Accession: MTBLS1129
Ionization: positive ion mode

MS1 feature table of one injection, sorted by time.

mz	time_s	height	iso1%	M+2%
385.901	636	2.1e4	-	-
797.625	636	2.0e4	-	-
818.587	636	2.0e4	59	-
749.515	636	1.6e4	-	-
456.758	636	1.6e4	-	-
752.059	636	1.5e4	-	-
362.883	636	1.4e4	-	-
974.488	636	1.4e4	-	-
772.064	636	1.3e4	-	-
807.091	636	1.1e4	-	-
751.047	636	9.6e3	-	-
802.516	636	9.4e3	-	-
398.761	636	9.2e3	-	-
391.780	636	5.9e4	62	-
768.548	636	5.3e4	44	-
774.611	636	5.2e4	-	-
371.265	636	5.2e4	44	-
426.316	636	4.6e4	54	-
247.891	636	4.3e4	-	-
745.595	636	4.3e4	-	-
763.608	636	4.1e4	-	-
752.555	636	4.0e4	-	-
362.236	636	4.0e4	-	-
772.614	636	3.9e4	38	-
184.072	636	3.9e4	-	-
425.786	636	3.7e4	-	-
273.914	636	3.7e4	-	-
770.613	636	3.5e4	50	-
386.760	636	3.0e4	-	-
404.788	636	3.0e4	57	-
815.687	636	2.9e4	34	-
838.629	636	2.4e4	40	-
405.790	636	2.3e4	-	-
718.577	636	2.3e4	37	-
143.980	636	2.0e4	-	-
319.193	636	1.9e4	-	-
742.534	636	1.9e4	38	-
507.360	636	1.8e4	-	-
465.757	636	1.8e4	-	-
346.259	636	1.7e4	-	-
490.813	636	1.6e4	-	-
748.608	636	1.5e4	-	-
736.587	636	1.4e4	-	-
830.562	636	1.4e4	-	-
529.726	636	1.4e4	-	-
753.543	636	1.4e4	-	-
399.975	636	1.4e4	-	-
223.987	636	1.3e4	-	-
751.538	636	1.3e4	-	-
848.532	636	1.3e4	-	-
406.791	636	1.2e4	-	-
382.751	636	1.1e4	-	-
778.554	636	9.7e3	-	-
361.271	636	9.6e3	-	-
411.765	636	9.5e3	-	-
457.761	636	8.1e3	-	-
345.207	636	8.0e3	-	-
852.679	636	8.0e3	-	-
364.262	636	8.0e3	-	-
716.516	636	7.9e3	-	-
312.920	636	7.7e3	-	-
360.845	636	7.2e3	-	-
474.236	636	6.8e3	-	-
801.522	636	6.1e3	-	-
230.889	637	5.1e4	-	-
100.956	637	3.7e4	-	-
627.532	637	3.4e4	44	-
577.518	637	3.1e4	34	-
603.533	637	3.0e4	41	-
124.956	637	2.5e4	-	-
395.758	637	2.2e4	37	-
403.751	637	1.6e4	-	-
750.528	637	1.5e4	-	-
605.549	637	1.3e4	50	-
463.260	637	1.2e4	-	-
601.517	637	1.2e4	-	-
295.166	637	1.0e4	-	-
548.403	637	9.6e3	-	-
575.500	637	9.6e3	-	-
421.778	637	9.2e3	-	-
173.928	637	8.1e3	-	-
303.508	637	6.9e3	-	-
925.501	637	6.7e3	-	-
159.946	637	6.5e3	-	-
165.987	637	5.4e4	-	-
407.755	637	2.2e4	35	-
299.887	637	1.8e4	-	-
167.984	637	1.5e4	-	-
303.880	637	1.3e4	-	-
347.816	637	1.1e4	-	-
265.900	637	8.6e3	-	-
481.726	637	5.9e3	-	-
163.989	637	2.7e4	-	-
182.960	637	1.5e4	-	-
90.506	638	3.8e4	-	-
369.351	638	1.9e4	29	-
99.512	638	1.3e4	-	-
943.402	638	1.1e4	-	-
945.399	638	1.1e4	-	-
327.199	638	7.3e3	-	-
81.521	638	3.6e4	-	-
174.955	638	3.5e4	-	-
115.962	638	2.5e4	-	-
133.927	638	1.9e4	-	-
91.505	638	1.6e4	-	-
117.958	638	8.8e3	-	-
254.912	638	8.4e3	-	-
296.860	638	6.0e3	-	-
172.956	638	6.1e4	-	-
225.911	638	4.3e4	18	-
131.929	638	4.0e4	-	-
241.884	638	3.9e4	-	-
125.081	638	1.9e4	-	-
197.915	638	1.5e4	-	-
238.943	638	1.4e4	-	-
231.138	638	1.0e4	-	-
156.984	638	9.5e3	-	-
149.081	638	9.2e3	-	-
108.960	638	8.5e3	-	-
201.974	638	7.6e3	-	-
261.888	638	7.1e3	-	-
243.919	638	7.0e3	-	-
245.914	638	6.7e3	-	-
213.887	638	6.4e3	-	-
142.977	639	6.2e4	-	-
247.167	639	3.1e4	19	-
184.002	639	2.2e4	-	-
278.891	639	1.5e4	-	-
186.955	639	1.4e4	-	-
141.002	639	1.2e4	-	-
143.993	639	1.0e4	-	-
231.907	639	8.8e3	-	-
101.951	639	6.8e3	-	-
89.507	639	4.9e4	-	-
169.977	639	3.5e4	-	-
68.994	639	1.6e4	-	-
61.008	639	1.3e4	-	-
118.064	639	1.7e4	-	-
303.883	639	1.1e4	-	-
149.956	639	1.1e4	-	-
258.887	640	1.4e4	-	-
111.982	640	2.2e4	-	-
247.894	640	2.5e4	-	-
392.815	641	1.4e4	-	-
189.960	641	7.6e3	-	-
271.916	641	2.6e4	-	-
275.888	641	2.1e4	-	-
156.040	641	9.7e3	-	-
260.922	642	2.2e4	-	-
123.040	642	1.8e4	-	-
248.897	642	7.9e3	-	-
219.896	642	3.8e4	-	-
260.925	642	2.4e4	-	-
237.907	642	7.7e3	-	-
244.946	642	6.0e3	-	-
112.956	642	4.1e4	-	-
236.939	642	1.3e4	-	-
89.940	642	6.7e3	-	-
82.014	642	1.1e4	-	-
297.873	643	1.1e4	-	-
139.017	643	7.9e3	-	-
167.012	643	2.5e4	-	-
73.531	643	6.1e3	-	-
148.976	644	6.8e3	-	-
208.943	644	4.2e4	-	-
171.992	644	1.2e4	-	-
168.023	644	6.5e3	-	-
302.927	647	9.1e3	-	-
146.978	647	1.4e4	-	-
98.512	650	9.5e3	-	-
199.974	650	6.7e3	-	-
218.974	650	1.8e4	-	-
261.898	651	6.5e3	-	-
307.904	651	7.8e3	-	-
195.959	652	5.8e3	-	-
218.151	652	5.8e3	-	-
277.870	653	7.1e3	-	-
218.148	653	7.0e3	-	-
258.887	653	1.5e4	-	-
276.895	653	1.1e4	-	-
261.895	653	6.4e3	-	-
111.973	654	1.9e4	-	-
236.942	654	1.1e4	-	-
166.470	654	6.6e3	-	-
318.899	655	1.2e4	-	-
234.946	655	9.9e3	-	-
277.870	655	8.3e3	-	-
145.955	656	8.2e3	-	-
261.898	656	6.3e3	-	-
129.952	656	9.5e3	-	-
334.870	656	9.0e3	-	-
219.896	658	8.0e3	-	-
259.892	658	1.1e4	-	-
287.888	658	2.5e4	-	-
72.937	658	6.3e3	-	-
255.938	659	1.3e4	-	-
241.979	660	4.5e4	-	-
88.951	660	2.8e4	-	-
198.938	660	1.9e4	-	-
77.037	660	1.5e4	-	-
